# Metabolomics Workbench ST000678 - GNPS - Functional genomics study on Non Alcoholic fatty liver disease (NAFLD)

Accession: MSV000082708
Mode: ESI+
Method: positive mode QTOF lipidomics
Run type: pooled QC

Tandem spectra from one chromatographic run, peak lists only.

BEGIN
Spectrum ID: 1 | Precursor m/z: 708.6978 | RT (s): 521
mass/charge           relative abundance
59.0614               0.107
88.1130               0.014
369.3211              0.015
387.3623              0.012
408.3216              0.024
410.3311              0.025
410.3510              0.013
411.3510              0.013
430.2491              0.011
439.1892              0.011
495.2569              0.015
495.2830              0.014
551.3307              0.015
603.5358              0.015
607.3871              0.055
631.5634              0.012
631.6308              0.017
645.6393              0.013
645.6678              0.013
650.6544              0.024
663.4564              0.101
663.6455              0.013
663.6697              0.013
691.4709              0.020
691.5724              0.015
691.6117              0.018
706.3027              0.012
708.6978              1.000
END

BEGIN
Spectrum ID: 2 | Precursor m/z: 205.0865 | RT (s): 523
mass/charge           relative abundance
57.0761               0.012
63.9297               0.012
65.0414               0.020
93.0345               0.031
121.0266              0.097
122.9370              0.017
127.9527              0.012
149.0221              1.000
163.9691              0.113
169.9645              0.017
170.9659              0.024
186.9914              0.021
188.0914              0.032
END

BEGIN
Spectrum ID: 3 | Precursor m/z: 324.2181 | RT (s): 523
mass/charge           relative abundance
97.0633               0.019
101.0611              0.010
112.0785              0.020
115.0695              0.016
139.0178              0.023
149.0227              0.465
149.0639              0.006
181.0588              0.039
205.0829              0.168
222.1225              0.022
223.1102              0.100
223.1302              0.029
223.1470              0.014
279.0949              0.024
279.1571              0.556
282.1870              0.049
307.2537              0.042
307.2773              0.042
324.2167              1.000
END

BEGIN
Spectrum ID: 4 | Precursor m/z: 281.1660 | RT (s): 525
mass/charge           relative abundance
65.0407               0.010
94.0351               0.012
121.0286              0.034
122.0322              0.034
123.0355              0.040
149.0237              0.589
150.0265              0.837
151.0284              1.000
205.0888              0.043
206.0860              0.076
207.0892              0.159
281.1650              0.241
END

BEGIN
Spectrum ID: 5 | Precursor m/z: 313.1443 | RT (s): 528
mass/charge           relative abundance
57.0803               0.018
59.0591               0.011
59.0657               0.043
65.0423               0.041
67.0574               0.016
71.0908               0.012
82.0632               0.018
91.0553               0.871
95.0845               0.021
119.0864              0.024
121.0239              0.016
149.0222              1.000
205.0849              0.291
212.1190              0.014
212.1345              0.021
239.0728              0.067
239.2398              0.011
253.2320              0.015
271.1679              0.016
272.1868              0.032
295.2352              0.033
296.1672              0.033
296.1982              0.054
296.2241              0.058
313.1480              0.485
END

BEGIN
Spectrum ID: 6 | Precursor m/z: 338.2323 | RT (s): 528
mass/charge           relative abundance
59.0624               1.000
60.0653               0.129
60.0827               0.295
81.0717               0.021
84.0805               0.037
88.1111               0.064
95.0806               0.027
101.0635              0.018
109.1044              0.018
121.0992              0.019
149.0198              0.046
177.1603              0.031
183.0883              0.019
194.0894              0.028
246.1788              0.016
254.1444              0.056
254.1927              0.026
255.1380              0.045
262.2032              0.017
279.1530              0.060
279.1674              0.051
280.0882              0.033
280.2088              0.029
296.1987              0.090
303.3066              0.039
320.2676              0.025
321.2014              0.105
321.3051              0.031
END

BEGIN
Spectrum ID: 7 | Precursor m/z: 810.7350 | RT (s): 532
mass/charge           relative abundance
184.0718              0.177
253.2157              0.040
311.2573              0.041
493.4224              0.205
511.4294              0.105
519.4414              0.215
521.4542              1.000
522.4575              0.048
523.4760              0.716
536.4388              0.084
537.4488              0.353
538.4565              0.070
539.4608              0.074
547.4769              0.241
549.4897              0.687
550.4963              0.073
551.4955              0.117
564.4596              0.055
565.4838              0.375
577.5157              0.263
579.5195              0.039
593.5073              0.054
625.5135              0.080
750.5658              0.105
750.6201              0.206
751.5518              0.058
775.6816              0.212
793.6901              0.307
END

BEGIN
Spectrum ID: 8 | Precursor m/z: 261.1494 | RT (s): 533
mass/charge           relative abundance
98.9765               1.000
99.9775               0.316
99.9840               0.070
139.9992              0.291
140.9827              0.042
141.0070              0.312
142.0383              0.125
142.0875              0.042
158.9930              0.288
159.0027              0.221
159.0303              0.133
159.9981              0.400
160.0392              0.444
201.0681              0.323
219.1204              0.052
END

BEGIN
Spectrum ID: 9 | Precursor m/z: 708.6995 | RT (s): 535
mass/charge           relative abundance
59.0629               0.103
265.2520              0.040
381.2991              0.050
409.3311              1.000
437.3599              0.048
521.4531              0.011
575.5028              0.022
603.5350              0.601
631.5638              0.027
632.6315              0.045
691.5899              0.039
END

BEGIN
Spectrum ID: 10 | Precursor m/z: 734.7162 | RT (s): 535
mass/charge           relative abundance
59.0628               0.072
184.0712              0.094
435.3487              0.041
437.3506              0.009
437.3764              0.014
463.3783              0.112
489.3834              0.015
491.4087              0.064
493.4382              0.016
519.4412              0.052
545.4528              0.019
547.4714              0.108
573.4768              0.010
614.6200              0.010
615.6114              0.010
615.6330              0.014
632.6437              0.022
633.6387              0.137
635.6586              0.016
658.6387              0.015
658.6574              0.010
676.6355              0.017
699.5966              0.022
699.6309              0.012
699.6656              0.011
717.6227              0.039
732.2513              0.011
734.7106              1.000
END

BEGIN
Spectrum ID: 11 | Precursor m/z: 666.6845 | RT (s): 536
mass/charge           relative abundance
59.0632               0.129
265.2734              0.047
272.2484              0.017
311.2893              0.018
313.2673              0.028
339.2920              0.180
341.3071              0.141
342.3093              0.053
343.3074              0.019
365.3018              0.064
367.3210              0.214
367.3365              0.052
371.3215              0.020
395.3599              0.030
497.2624              0.024
498.2968              0.019
551.5028              0.148
553.3429              0.024
554.3427              0.054
609.3904              0.031
610.4032              0.049
631.5654              0.761
648.5999              0.030
648.6586              0.120
649.5634              0.021
649.5864              0.087
664.5373              0.017
666.6820              1.000
END

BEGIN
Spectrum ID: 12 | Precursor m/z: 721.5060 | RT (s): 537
mass/charge           relative abundance
59.0625               0.015
88.1133               0.027
311.2589              0.051
312.2609              0.043
339.2896              0.284
340.2929              0.251
421.3690              0.249
422.3710              0.338
449.3996              0.048
450.4029              0.075
604.5416              0.066
634.6458              0.014
685.6158              0.038
686.6170              1.000
704.6238              0.194
721.5070              0.479
END

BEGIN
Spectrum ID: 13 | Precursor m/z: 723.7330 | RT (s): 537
mass/charge           relative abundance
121.1011              0.059
135.1157              0.061
149.1334              0.058
175.1478              0.055
177.1651              0.100
178.1662              0.059
189.1609              0.062
203.1799              0.072
217.1923              0.083
245.1912              0.173
246.1910              0.088
300.2485              0.084
339.2827              0.067
340.2936              0.098
341.2909              0.090
406.3571              0.102
422.3663              0.131
423.3668              0.613
424.3663              0.898
495.2596              0.103
551.3322              0.172
607.3966              0.226
632.6420              0.192
650.6437              0.059
663.4542              1.000
688.6230              0.621
706.5007              0.135
706.6221              0.315
END

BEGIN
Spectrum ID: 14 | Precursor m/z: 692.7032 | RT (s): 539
mass/charge           relative abundance
59.0626               0.075
189.0243              0.009
278.2918              0.009
279.2827              0.012
289.2594              0.010
301.1401              0.114
302.1443              0.086
339.2847              0.016
341.3075              0.033
363.2896              0.010
367.3266              0.018
369.3362              0.042
391.3214              0.023
413.2665              0.280
414.2694              0.433
423.3795              0.013
577.5208              0.174
634.6370              0.018
656.6711              0.028
657.5752              0.055
657.6034              0.034
674.6745              0.110
675.4770              0.012
675.5663              0.015
675.5967              0.034
675.6313              0.011
690.4982              0.013
692.7010              1.000
END

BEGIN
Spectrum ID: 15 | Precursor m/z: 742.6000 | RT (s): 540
mass/charge           relative abundance
132.1387              0.006
265.2589              0.008
369.3568              0.014
415.2773              0.008
417.3052              0.019
443.3161              0.223
469.3314              0.009
469.3479              0.005
601.5146              0.123
603.5352              0.186
627.5446              0.061
707.5012              0.017
707.5349              0.008
707.5886              0.007
725.5270              0.009
725.5792              0.014
725.6156              0.010
742.5895              1.000
END

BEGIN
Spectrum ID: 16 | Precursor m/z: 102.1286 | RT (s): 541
mass/charge           relative abundance
53.0036               0.007
57.0723               0.021
58.0677               0.060
60.0470               0.694
60.0836               0.302
61.0673               0.015
72.0841               0.018
74.0980               0.037
84.0823               0.024
102.1278              1.000
END

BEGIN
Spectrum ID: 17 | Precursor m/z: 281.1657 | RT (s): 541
mass/charge           relative abundance
57.0729               0.012
65.0415               0.013
84.0804               0.012
93.0358               0.013
94.0364               0.014
121.0292              0.032
122.0327              0.041
123.0340              0.027
149.0225              0.533
150.0259              0.798
151.0279              1.000
205.0892              0.030
206.0869              0.092
207.0911              0.152
239.1397              0.011
281.1662              0.236
END

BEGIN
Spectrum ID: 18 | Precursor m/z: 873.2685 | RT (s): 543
mass/charge           relative abundance
59.0624               0.055
184.0708              0.021
549.4177              0.010
549.4581              0.007
561.4807              0.007
562.4644              0.007
573.5034              0.032
574.4558              0.020
575.4844              0.016
575.5119              0.047
588.4741              0.015
601.5121              0.016
603.5410              0.016
603.5608              0.010
688.6494              0.015
786.6028              0.021
811.5968              0.008
812.5702              0.008
815.6953              0.012
815.7175              0.006
837.7123              0.006
838.6840              0.023
838.7237              0.015
855.7244              0.012
855.7664              0.012
856.7290              0.006
870.4786              0.006
873.2664              1.000
END

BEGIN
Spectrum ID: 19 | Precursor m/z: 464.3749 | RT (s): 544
mass/charge           relative abundance
59.0625               0.011
74.0980               0.746
88.1093               0.030
149.0202              0.035
149.0658              0.026
207.0293              0.020
341.0329              0.118
342.0345              0.026
342.9976              0.033
343.0189              0.039
343.0337              0.039
377.2964              0.014
429.0864              0.132
429.2426              0.044
429.3671              0.059
431.0940              0.158
431.1104              0.044
446.2722              0.015
447.1150              0.082
447.2090              0.045
464.3765              1.000
END

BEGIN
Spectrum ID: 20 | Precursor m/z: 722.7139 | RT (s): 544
mass/charge           relative abundance
59.0624               0.044
135.1155              0.022
149.1329              0.019
163.1483              0.015
177.1623              0.019
189.1623              0.015
203.1785              0.019
217.1950              0.023
245.1908              0.058
265.2531              0.019
313.2653              0.018
395.3177              0.019
409.3290              0.024
423.3511              1.000
437.3615              0.029
451.3802              0.086
479.4127              0.021
493.4273              0.016
522.5240              0.037
535.4749              0.025
575.5045              0.024
589.5252              0.015
603.5352              0.410
617.5532              0.028
646.6483              0.019
687.6166              0.239
704.7063              0.015
705.6160              0.100
END

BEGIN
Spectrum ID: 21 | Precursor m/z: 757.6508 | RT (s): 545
mass/charge           relative abundance
59.0618               0.029
146.9798              0.006
184.0650              0.006
184.0785              0.022
383.3202              0.011
384.3336              0.020
457.3116              0.018
457.3396              0.031
458.3404              0.047
603.5184              0.008
603.5546              0.011
604.5463              0.052
616.5272              0.026
618.5568              0.021
627.5511              0.011
672.6138              0.006
674.6450              0.009
674.6725              0.012
675.6376              0.051
675.6622              0.009
675.6815              0.010
698.4587              0.021
699.5931              0.015
740.5037              0.012
757.6451              1.000
END

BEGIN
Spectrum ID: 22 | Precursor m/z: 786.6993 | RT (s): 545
mass/charge           relative abundance
88.1131               0.077
184.0733              1.000
504.4432              0.061
506.4557              0.064
517.4244              0.038
532.4756              0.038
601.5480              0.043
645.6600              0.054
769.6303              0.093
784.0331              0.040
784.0914              0.036
786.7097              0.689
END

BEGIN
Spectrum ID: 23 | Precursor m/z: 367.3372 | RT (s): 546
mass/charge           relative abundance
88.1130               1.000
89.1161               0.333
95.0846               0.010
145.0974              0.010
157.1021              0.012
159.1151              0.011
233.2302              0.010
279.0940              0.018
280.0935              0.010
322.3115              0.046
367.3372              0.300
END

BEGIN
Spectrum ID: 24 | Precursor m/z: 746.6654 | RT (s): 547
mass/charge           relative abundance
184.0745              0.018
313.2766              0.051
337.2778              0.035
339.2925              0.111
341.3059              0.017
345.3145              0.018
367.3224              0.048
373.3429              0.029
391.3155              0.018
395.3560              0.038
399.3644              0.019
419.3558              0.021
421.3648              0.020
423.3812              0.019
429.3802              0.020
445.3674              0.016
447.3825              0.125
449.4010              0.076
473.3963              0.036
522.5256              0.014
605.5496              0.061
637.6007              0.014
711.6299              0.920
728.6871              0.031
728.7060              0.015
729.6361              0.520
744.2955              0.012
746.6708              1.000
END

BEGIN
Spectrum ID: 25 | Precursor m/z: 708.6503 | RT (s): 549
mass/charge           relative abundance
121.1023              0.011
135.1164              0.013
187.1486              0.011
218.2010              0.010
283.2392              0.015
311.2602              0.074
313.2744              0.012
325.2727              0.055
339.2862              0.078
367.3264              0.016
407.3668              0.020
408.3770              0.026
409.3297              0.020
409.3658              0.089
423.3823              0.092
425.3764              0.041
426.3823              0.074
430.2411              0.010
435.3833              0.011
437.4015              0.111
663.4487              0.015
663.4774              0.010
673.6111              0.956
691.6212              0.085
706.3997              0.015
708.6421              1.000
END

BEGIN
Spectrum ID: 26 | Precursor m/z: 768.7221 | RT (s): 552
mass/charge           relative abundance
59.0625               0.015
88.1138               0.037
271.2410              0.017
339.2907              0.046
341.3034              0.043
445.3282              0.051
463.3545              0.011
467.3283              0.015
495.4499              0.013
509.4456              0.012
523.4794              0.010
625.5272              0.013
627.5309              1.000
629.5624              0.042
680.6201              0.013
709.4641              0.019
725.5007              0.013
END

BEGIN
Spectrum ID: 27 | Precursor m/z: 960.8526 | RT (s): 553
mass/charge           relative abundance
88.1124               0.102
301.1420              0.319
302.1430              0.196
303.1455              0.086
339.2892              0.027
603.5337              0.240
615.4985              0.031
643.5275              0.300
661.5311              0.040
661.5948              0.029
680.6154              0.234
681.6247              0.718
682.6279              1.000
759.5883              0.034
759.6292              0.076
828.6751              0.024
901.6699              0.026
907.7574              0.035
907.7894              0.039
925.7678              0.189
925.7999              0.100
925.8322              0.056
943.7828              0.095
943.8231              0.054
END

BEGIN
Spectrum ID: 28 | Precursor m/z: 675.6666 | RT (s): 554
mass/charge           relative abundance
281.2834              0.020
360.3510              0.343
638.5870              0.031
640.6263              1.000
641.6863              0.025
642.0876              0.028
642.2876              0.054
642.4829              0.012
642.6653              0.165
658.6391              0.074
675.6645              0.102
END

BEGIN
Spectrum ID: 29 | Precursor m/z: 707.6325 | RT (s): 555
mass/charge           relative abundance
184.0710              0.060
187.1465              0.027
203.1802              0.027
215.1717              0.029
229.1950              0.028
257.2235              0.033
303.2393              0.028
317.1185              0.032
321.3248              0.028
322.3387              0.030
360.3516              0.065
367.3402              0.028
368.3431              0.028
369.3541              0.022
383.3296              0.034
384.3168              0.030
407.3630              0.058
407.3814              0.029
425.3751              0.143
429.2395              0.041
429.2581              0.033
640.6296              0.169
671.6752              0.036
689.5975              0.031
689.6487              0.024
689.6811              0.140
689.7227              0.023
707.6279              1.000
END

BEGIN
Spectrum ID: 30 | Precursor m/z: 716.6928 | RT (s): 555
mass/charge           relative abundance
59.0623               0.187
356.9790              0.010
575.4836              0.009
575.5082              0.025
601.5234              0.024
699.5228              0.007
699.5739              0.010
699.5996              0.006
716.6890              1.000
END

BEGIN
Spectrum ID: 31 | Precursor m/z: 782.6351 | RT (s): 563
mass/charge           relative abundance
102.1290              0.033
146.9822              0.037
167.0754              0.029
184.0738              0.247
262.2542              0.426
264.2701              0.091
495.4438              0.142
500.4835              0.398
502.4948              0.062
509.4537              0.041
523.4578              0.027
523.4730              0.078
551.5076              0.026
563.5106              0.032
577.5229              0.143
599.5004              0.199
641.5340              0.042
641.5925              0.027
681.6323              0.042
681.7008              0.054
723.4586              0.044
723.4922              0.305
747.6347              0.099
747.6699              0.038
765.6124              0.132
765.6401              0.028
765.6919              0.045
782.6461              1.000
END

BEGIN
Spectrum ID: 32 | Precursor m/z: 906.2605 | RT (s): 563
mass/charge           relative abundance
59.0626               0.011
207.0312              0.010
221.0833              0.032
281.0494              0.035
295.1025              0.012
341.0166              0.050
355.0675              0.125
415.0371              0.010
429.0878              0.175
503.1094              0.018
575.4998              0.014
577.5123              0.011
588.5024              0.010
589.5188              0.062
603.5329              0.055
604.5408              0.017
605.5415              0.009
606.5286              0.017
607.5223              0.010
617.5506              0.013
629.5491              0.009
651.1465              0.009
870.7538              0.025
871.7698              0.051
889.2387              0.010
889.7675              0.017
889.8054              0.009
906.2601              1.000
END

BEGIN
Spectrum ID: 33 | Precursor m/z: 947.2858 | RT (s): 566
mass/charge           relative abundance
59.0633               0.073
601.5105              0.088
602.5354              0.036
603.5229              0.052
604.5396              0.028
631.5809              0.016
665.5054              0.017
883.7489              0.032
884.7762              0.039
895.7652              0.015
911.7629              0.044
911.7859              0.040
929.7867              0.020
929.8286              0.025
947.2927              1.000
END

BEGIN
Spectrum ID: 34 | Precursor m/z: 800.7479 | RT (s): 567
mass/charge           relative abundance
262.2549              0.060
264.2684              0.089
339.2875              0.025
477.3948              0.048
494.4922              0.072
500.4808              0.074
501.3807              0.027
502.5008              0.076
503.4187              0.037
518.4966              0.035
522.5198              0.145
529.4319              0.025
531.4441              0.095
533.4574              0.033
535.4760              0.018
540.5281              0.051
545.4526              0.057
547.4727              0.025
548.5419              0.048
557.4594              0.020
571.4677              0.028
573.4974              0.022
585.4915              0.019
718.6064              0.020
765.6616              0.021
782.6589              0.019
782.7282              1.000
783.6766              0.050
END

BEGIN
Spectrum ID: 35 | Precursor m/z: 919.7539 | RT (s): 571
mass/charge           relative abundance
339.2894              0.022
340.2924              0.015
574.4949              0.010
575.5021              0.024
576.5047              0.050
577.5156              0.017
578.5222              0.021
601.5173              0.214
602.5212              0.408
603.5323              0.176
604.5370              0.331
606.5396              0.012
618.5439              0.010
619.5258              0.086
620.5323              0.156
628.5369              0.015
629.5480              0.025
630.5515              0.066
632.5668              0.015
866.7657              0.090
883.7794              0.013
884.7784              1.000
901.8067              0.020
902.7811              0.092
END

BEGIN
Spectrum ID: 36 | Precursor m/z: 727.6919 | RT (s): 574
mass/charge           relative abundance
211.2068              0.025
313.2737              0.052
314.2803              0.079
315.2728              0.048
315.2904              0.030
426.3830              0.026
440.3850              0.042
451.4138              0.033
452.4132              0.072
453.3960              0.363
453.4256              0.071
454.3988              0.645
467.4070              0.180
468.4130              0.318
481.4229              0.486
482.4245              1.000
495.4400              0.292
496.4451              0.730
509.4589              0.295
510.4587              0.816
523.4620              0.108
524.4779              0.279
538.4857              0.167
565.5180              0.034
690.6356              0.036
692.6525              0.436
710.6476              0.084
710.6730              0.047
END

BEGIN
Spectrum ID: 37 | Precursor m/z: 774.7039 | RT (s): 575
mass/charge           relative abundance
184.0729              0.119
191.1763              0.036
205.1986              0.038
247.2396              0.014
271.2420              0.111
289.2524              0.114
363.2880              0.202
365.3026              0.032
377.3639              0.022
377.3838              0.026
391.3059              0.018
425.4162              0.027
449.4009              0.015
451.4131              1.000
505.4028              0.024
522.5175              0.031
548.4744              0.058
573.4872              0.017
683.6378              0.014
739.6577              0.619
739.7138              0.031
757.6099              0.015
757.6335              0.029
757.6619              0.157
757.6903              0.127
769.6113              0.020
769.6371              0.034
769.6754              0.025
END

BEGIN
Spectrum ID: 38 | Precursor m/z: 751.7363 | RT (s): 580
mass/charge           relative abundance
339.2885              0.151
340.2921              0.122
378.3815              0.010
451.4137              0.144
452.4166              0.214
715.6567              0.020
716.6627              1.000
734.6723              0.082
END

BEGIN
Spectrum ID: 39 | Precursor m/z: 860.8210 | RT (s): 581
mass/charge           relative abundance
88.1128               0.091
231.1725              0.021
259.2070              0.025
277.2122              0.018
285.2410              0.023
311.2559              0.039
313.2747              0.078
339.2880              0.133
543.4371              0.021
547.4654              0.197
549.4865              0.922
560.5036              0.018
561.4525              0.114
561.5053              0.025
563.4789              0.020
569.4507              0.030
571.4577              0.019
573.4873              0.061
575.5027              0.789
577.5169              1.000
578.5157              0.021
587.4625              0.069
589.4874              0.066
601.5165              0.028
603.5305              0.180
615.4926              0.028
825.7020              0.122
843.7044              0.455
END

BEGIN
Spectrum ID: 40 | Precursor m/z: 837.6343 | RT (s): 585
mass/charge           relative abundance
88.1126               0.029
522.5242              0.008
538.4796              0.005
549.4848              0.054
550.4863              0.154
577.5135              0.023
578.5231              0.057
592.5118              0.006
603.5313              0.006
652.5401              0.010
820.7102              0.006
837.6343              1.000
END

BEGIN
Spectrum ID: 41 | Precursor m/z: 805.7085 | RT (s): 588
mass/charge           relative abundance
284.2959              0.081
504.5159              0.057
505.4263              0.120
505.5158              0.101
506.4268              0.221
507.4401              0.113
508.4437              0.191
519.4418              0.081
520.4441              0.143
522.5249              0.594
523.5287              1.000
533.4573              0.201
534.4598              0.409
535.4742              0.147
536.4755              0.285
540.5349              0.216
541.5385              0.408
546.4617              0.067
547.4721              0.096
548.4746              0.207
560.4753              0.062
561.4872              0.085
562.4891              0.219
574.4930              0.094
576.5079              0.154
590.5234              0.061
787.7742              0.610
788.6770              0.085
END

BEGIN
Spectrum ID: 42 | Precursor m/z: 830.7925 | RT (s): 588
mass/charge           relative abundance
311.2568              0.083
339.2907              0.063
505.4229              0.060
507.4424              0.099
519.4384              0.165
521.4536              0.074
522.5270              0.111
531.4404              0.437
533.4565              0.839
535.4750              0.114
540.5377              0.040
545.4550              0.426
547.4712              0.435
548.5400              0.389
559.4721              1.000
560.4758              0.046
561.4854              0.410
566.5511              0.145
571.4691              0.057
573.4900              0.368
575.5017              0.388
587.5031              0.432
589.5233              0.126
599.5049              0.124
601.5200              0.092
795.6826              0.078
812.7850              0.214
813.6984              0.351
END

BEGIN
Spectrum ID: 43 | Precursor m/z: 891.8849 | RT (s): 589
mass/charge           relative abundance
88.1138               0.105
311.2440              0.009
522.5300              0.015
546.4594              0.010
547.4709              0.067
573.4935              0.011
574.4896              0.016
575.5164              0.010
576.5104              0.020
577.5197              0.063
578.5206              0.083
591.5001              0.036
592.4999              0.063
593.5068              0.014
603.5408              0.012
604.5380              0.050
605.5479              0.012
618.5101              0.018
619.5291              0.012
620.5320              0.010
621.4882              0.041
632.5688              0.010
804.7825              0.070
809.6617              0.014
856.7717              0.009
874.7521              0.040
875.7419              0.012
891.8843              1.000
END

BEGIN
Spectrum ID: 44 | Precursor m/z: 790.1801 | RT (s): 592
mass/charge           relative abundance
184.0732              0.080
233.1877              0.030
235.2023              0.031
265.2823              0.027
367.3249              0.037
467.4035              0.057
491.4059              0.099
493.4212              0.059
517.4180              0.199
517.4449              0.064
519.4181              0.026
519.4415              0.261
519.4752              0.034
521.4524              1.000
523.4980              0.118
545.4514              0.068
545.4702              0.126
547.4636              0.148
547.4846              0.153
549.4872              0.085
573.4677              0.048
573.4979              0.044
575.4769              0.024
575.5005              0.024
605.5491              0.204
649.5229              0.159
773.6602              0.106
773.6990              0.037
END

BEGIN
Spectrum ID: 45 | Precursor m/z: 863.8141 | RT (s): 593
mass/charge           relative abundance
88.1134               0.263
89.1178               0.027
197.0804              0.036
313.2747              0.040
314.2744              0.022
339.2921              0.028
340.2990              0.020
546.4556              0.014
549.4855              0.270
550.4886              0.451
551.5043              0.040
552.5048              0.076
563.5067              0.023
564.4744              0.029
564.5253              0.020
572.4808              0.027
575.5079              0.033
576.5103              0.094
577.5179              0.462
578.5221              1.000
589.4789              0.030
590.4869              0.037
592.4998              0.015
603.5260              0.020
604.5446              0.051
797.6873              0.014
828.7109              0.013
846.7224              0.185
END

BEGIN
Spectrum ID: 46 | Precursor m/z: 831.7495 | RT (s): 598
mass/charge           relative abundance
507.4391              0.084
508.4416              0.132
521.4568              0.078
522.4587              0.126
531.4394              0.097
532.4404              0.199
533.4490              0.082
534.4572              0.127
536.4768              0.056
545.4503              0.098
546.4541              0.223
558.4595              0.057
559.4716              0.158
560.4747              0.351
561.4838              0.498
562.4901              1.000
563.4996              0.082
564.5028              0.205
572.4742              0.079
573.4846              0.082
574.4898              0.178
575.5029              0.170
576.5042              0.388
586.4916              0.049
588.5053              0.062
799.6345              0.053
813.7867              0.083
814.6989              0.180
END

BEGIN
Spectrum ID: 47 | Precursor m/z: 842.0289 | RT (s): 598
mass/charge           relative abundance
233.1854              0.011
285.2395              0.011
309.2429              0.020
339.2908              0.017
519.4407              0.140
543.4410              0.136
545.4601              0.028
547.4564              0.012
547.4789              0.025
571.4750              0.024
573.4862              1.000
575.5016              0.051
577.5202              0.033
597.4824              0.023
599.4990              0.017
601.5312              0.015
807.6814              0.018
825.6876              0.062
840.0150              0.014
END

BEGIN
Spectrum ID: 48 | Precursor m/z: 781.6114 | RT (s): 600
mass/charge           relative abundance
197.0803              0.208
313.2757              0.076
481.4239              0.204
482.4275              0.398
493.4215              0.116
494.4301              0.141
495.4419              0.196
496.4431              0.338
507.4372              0.567
508.4418              1.000
509.4547              0.496
510.4555              0.929
521.4565              0.352
522.4568              0.711
523.4714              0.296
524.4737              0.516
535.4703              0.372
536.4748              0.938
537.4880              0.335
538.4894              0.809
549.4930              0.211
550.4870              0.488
551.4967              0.122
552.5035              0.336
563.4935              0.092
564.5105              0.348
566.5266              0.141
578.5232              0.200
END

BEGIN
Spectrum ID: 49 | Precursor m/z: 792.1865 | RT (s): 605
mass/charge           relative abundance
85.0651               0.013
109.0996              0.044
130.1573              0.105
339.2923              0.026
493.4068              0.284
493.4269              0.464
495.4396              0.363
495.4659              0.095
519.4373              0.721
521.4359              0.127
521.4550              1.000
521.5027              0.130
523.4625              0.756
523.4838              0.269
547.4775              0.600
547.4914              0.133
549.4764              0.283
549.4938              0.344
551.4778              0.067
551.5027              0.100
575.4794              0.136
575.5090              0.034
575.5293              0.136
577.5190              0.648
603.5079              0.174
603.5278              0.035
651.4993              0.072
651.5302              0.562
END

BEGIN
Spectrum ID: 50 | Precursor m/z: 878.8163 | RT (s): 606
mass/charge           relative abundance
74.0978               0.022
88.1124               0.047
102.1285              0.222
547.4749              0.020
549.4852              0.016
550.5022              0.011
563.5053              0.029
571.4695              0.022
573.4825              0.009
575.5083              0.014
577.5168              0.062
579.5306              0.022
591.5308              0.073
599.5070              0.021
601.5168              0.024
603.5065              0.011
603.5346              0.039
605.5414              0.016
624.4837              0.012
861.7807              0.017
875.9009              0.011
878.8065              1.000
END

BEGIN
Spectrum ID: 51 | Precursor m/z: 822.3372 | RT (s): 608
mass/charge           relative abundance
237.2210              0.027
238.2246              0.016
265.2522              0.017
285.2427              0.015
313.2745              0.020
339.2903              0.014
340.2923              0.016
521.4568              0.389
522.4603              0.803
523.4636              0.461
524.4746              0.077
525.4776              0.041
547.4729              0.161
548.4761              0.400
549.4848              0.615
550.4905              1.000
551.4940              0.587
575.5041              0.162
576.5075              0.457
577.5116              0.358
578.5225              0.196
579.5262              0.124
603.5341              0.052
604.5389              0.174
605.5416              0.130
804.7149              0.038
805.7193              0.066
820.1102              0.018
END
